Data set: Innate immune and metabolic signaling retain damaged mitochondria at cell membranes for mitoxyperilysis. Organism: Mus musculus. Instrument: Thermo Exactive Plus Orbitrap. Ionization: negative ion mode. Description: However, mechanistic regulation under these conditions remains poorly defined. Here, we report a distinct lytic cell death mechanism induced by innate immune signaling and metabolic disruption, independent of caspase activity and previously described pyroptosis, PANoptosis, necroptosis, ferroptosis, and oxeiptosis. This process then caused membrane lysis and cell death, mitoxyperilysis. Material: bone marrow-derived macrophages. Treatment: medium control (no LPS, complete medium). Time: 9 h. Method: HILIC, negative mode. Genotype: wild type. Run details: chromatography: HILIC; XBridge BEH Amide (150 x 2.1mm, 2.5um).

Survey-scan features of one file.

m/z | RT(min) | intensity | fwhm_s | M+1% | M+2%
879.550 | 15.81 | 5.7e5 | 34 | - | -
72.017 | 15.81 | 3.9e5 | 23 | - | -
120.038 | 15.81 | 3.7e5 | 23 | - | -
294.119 | 15.81 | 3.2e5 | 9 | - | -
140.973 | 15.81 | 3.0e5 | 23 | - | -
800.052 | 15.81 | 2.5e5 | 27 | - | -
839.050 | 15.81 | 2.3e5 | 16 | - | -
269.088 | 15.81 | 1.9e5 | 9 | - | -
830.958 | 15.81 | 1.6e5 | 18 | - | -
374.005 | 15.81 | 1.3e5 | 14 | - | -
577.550 | 15.81 | 1.3e5 | 27 | - | -
80.925 | 15.81 | 1.2e5 | 52 | - | -
858.006 | 15.81 | 8.8e4 | 11 | - | -
140.983 | 15.81 | 8.4e4 | 18 | - | -
758.986 | 15.81 | 8.1e4 | 16 | - | -
67.622 | 15.81 | 7.5e4 | 25 | - | -
115.040 | 15.85 | 3.3e5 | 38 | - | -
144.038 | 15.85 | 3.2e5 | 14 | - | -
240.081 | 15.85 | 2.8e5 | 18 | - | -
255.233 | 15.85 | 2.0e5 | 14 | - | -
265.074 | 15.85 | 1.7e5 | 20 | - | -
99.045 | 15.85 | 1.7e5 | 14 | - | -
141.041 | 15.85 | 1.1e5 | 20 | - | -
225.062 | 15.85 | 8.3e4 | 16 | - | -
141.051 | 15.85 | 7.9e4 | 20 | - | -
91.632 | 15.89 | 7.2e5 | 22 | - | -
269.112 | 15.89 | 4.5e5 | 9 | - | -
480.984 | 15.89 | 3.9e5 | 32 | - | -
283.264 | 15.89 | 1.9e5 | 23 | - | -
117.019 | 15.89 | 1.9e5 | 18 | - | -
262.062 | 15.89 | 1.8e5 | 16 | - | -
65.084 | 15.89 | 1.4e5 | 27 | - | -
594.976 | 15.89 | 9.9e4 | 11 | - | -
66.916 | 15.89 | 8.6e4 | 25 | - | -
187.109 | 15.92 | 1.1e6 | 11 | - | -
867.026 | 15.92 | 5.8e5 | 25 | - | -
636.045 | 15.92 | 4.8e5 | 32 | - | -
838.549 | 15.92 | 4.5e5 | 27 | - | -
141.061 | 15.92 | 3.2e5 | 25 | - | -
691.190 | 15.92 | 2.0e5 | 16 | - | -
401.042 | 15.92 | 2.0e5 | 20 | - | -
565.048 | 15.92 | 1.9e5 | 22 | - | -
562.989 | 15.92 | 1.6e5 | 16 | - | -
129.092 | 15.92 | 8.8e4 | 20 | - | -
505.768 | 15.92 | 7.6e4 | 14 | - | -
140.995 | 15.92 | 7.4e4 | 20 | - | -
838.048 | 15.96 | 1.0e6 | 27 | - | -
826.525 | 15.96 | 2.3e5 | 18 | - | -
756.545 | 15.96 | 1.9e5 | 20 | - | -
456.298 | 15.96 | 5.9e4 | 9 | - | -
367.062 | 16.00 | 6.5e5 | 9 | - | -
554.040 | 16.00 | 6.0e5 | 32 | - | -
213.038 | 16.00 | 5.8e5 | 9 | - | -
173.034 | 16.00 | 3.7e5 | 9 | - | -
141.062 | 16.00 | 3.4e5 | 16 | - | -
857.067 | 16.00 | 2.5e5 | 9 | - | -
507.068 | 16.00 | 1.7e5 | 11 | - | -
72.321 | 16.00 | 1.5e5 | 25 | - | -
425.065 | 16.00 | 8.7e4 | 11 | - | -
140.797 | 16.00 | 5.8e4 | 16 | - | -
835.083 | 16.04 | 1.2e6 | 9 | - | -
399.026 | 16.04 | 9.4e5 | 9 | - | -
95.014 | 16.04 | 9.0e5 | 23 | - | -
201.038 | 16.04 | 8.5e5 | 23 | - | -
235.020 | 16.04 | 8.5e5 | 11 | - | -
317.023 | 16.04 | 8.4e5 | 11 | - | -
73.029 | 16.04 | 7.9e5 | 27 | - | -
589.072 | 16.04 | 7.0e5 | 11 | - | -
481.028 | 16.04 | 6.0e5 | 9 | - | -
563.033 | 16.04 | 5.6e5 | 7 | - | -
83.014 | 16.04 | 5.1e5 | 23 | - | -
509.021 | 16.04 | 4.8e5 | 11 | - | -
99.006 | 16.04 | 4.8e5 | 14 | - | -
427.018 | 16.04 | 4.4e5 | 11 | - | -
125.024 | 16.04 | 4.3e5 | 23 | - | -
645.037 | 16.04 | 4.3e5 | 7 | - | -
345.015 | 16.04 | 4.0e5 | 11 | - | -
243.048 | 16.04 | 3.7e5 | 9 | - | -
611.055 | 16.04 | 3.6e5 | 11 | - | -
181.009 | 16.04 | 3.5e5 | 20 | - | -
529.050 | 16.04 | 3.2e5 | 9 | - | -
183.027 | 16.04 | 3.2e5 | 16 | - | -
263.012 | 16.04 | 2.9e5 | 9 | - | -
343.063 | 16.04 | 2.9e5 | 11 | - | -
775.063 | 16.04 | 2.8e5 | 7 | - | -
727.040 | 16.04 | 2.6e5 | 11 | - | -
403.083 | 16.04 | 2.6e5 | 23 | - | -
591.025 | 16.04 | 2.3e5 | 11 | - | -
87.045 | 16.04 | 2.2e5 | 25 | - | -
613.072 | 16.04 | 2.0e5 | 7 | - | -
283.041 | 16.04 | 2.0e5 | 9 | - | -
308.031 | 16.08 | 2.5e5 | 29 | - | -
97.027 | 16.08 | 1.9e5 | 16 | - | -
482.980 | 16.08 | 1.4e5 | 18 | - | -
215.010 | 16.08 | 1.4e5 | 71 | - | -
124.002 | 16.11 | 3.3e5 | 11 | - | -
140.973 | 16.11 | 3.3e5 | 11 | - | -
868.027 | 16.11 | 2.9e5 | 11 | - | -
327.046 | 16.11 | 2.0e5 | 7 | - | -
125.900 | 16.11 | 1.6e5 | 20 | - | -
